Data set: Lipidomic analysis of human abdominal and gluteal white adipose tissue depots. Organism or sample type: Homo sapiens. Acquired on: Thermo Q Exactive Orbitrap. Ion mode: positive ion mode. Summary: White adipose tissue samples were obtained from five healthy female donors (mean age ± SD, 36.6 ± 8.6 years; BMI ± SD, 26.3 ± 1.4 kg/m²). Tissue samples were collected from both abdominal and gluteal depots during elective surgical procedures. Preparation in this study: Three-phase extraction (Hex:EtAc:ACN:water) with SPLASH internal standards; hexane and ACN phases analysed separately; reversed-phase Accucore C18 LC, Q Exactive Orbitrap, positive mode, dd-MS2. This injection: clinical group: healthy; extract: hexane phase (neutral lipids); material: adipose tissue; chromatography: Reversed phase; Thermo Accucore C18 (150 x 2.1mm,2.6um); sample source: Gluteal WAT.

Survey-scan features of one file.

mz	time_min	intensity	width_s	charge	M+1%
288.254	23.86	1.9e5	572	-	-
1105.002	23.86	1.7e5	13	-	-
337.274	23.86	1.7e5	487	-	-
978.908	23.91	6.4e5	19	1	71
911.711	23.91	3.9e5	13	-	-
517.431	23.91	3.6e5	588	-	-
911.729	23.91	2.7e5	13	-	-
565.569	23.91	2.3e5	34	-	-
404.302	23.91	1.7e5	530	-	-
753.644	23.91	1.2e5	19	-	-
377.327	23.91	1.2e5	27	-	-
867.780	23.95	1.0e6	13	1	65
283.227	23.95	1.7e5	34	-	-
342.374	23.95	1.6e5	543	-	-
388.255	23.95	1.3e5	21	-	-
680.482	24.00	3.6e5	585	-	-
527.436	24.00	1.8e5	556	-	-
267.232	24.00	1.5e5	35	-	-
365.106	24.04	1.8e5	163	-	-
591.572	24.08	6.9e5	24	1	45
967.810	24.08	4.0e5	13	-	-
844.741	24.08	2.4e5	341	1	60
873.829	24.08	2.3e5	11	-	-
1143.028	24.08	1.9e5	16	-	-
768.709	24.08	1.7e5	45	-	-
750.627	24.08	1.3e5	32	-	-
977.852	24.13	7.6e5	19	1	64
954.782	24.13	5.0e5	13	-	-
923.804	24.13	4.6e5	21	-	-
424.364	24.13	3.8e5	638	-	-
1021.766	24.13	2.9e5	11	1	61
285.243	24.13	2.0e5	577	-	-
579.536	24.17	1.3e6	16	1	39
880.747	24.17	1.1e6	325	-	-
1007.842	24.17	7.7e5	19	1	67
904.760	24.17	2.9e5	32	-	-
952.890	24.17	2.4e5	11	-	-
1040.998	24.17	2.0e5	13	-	-
572.490	24.17	1.7e5	577	-	-
819.730	24.17	1.7e5	211	-	-
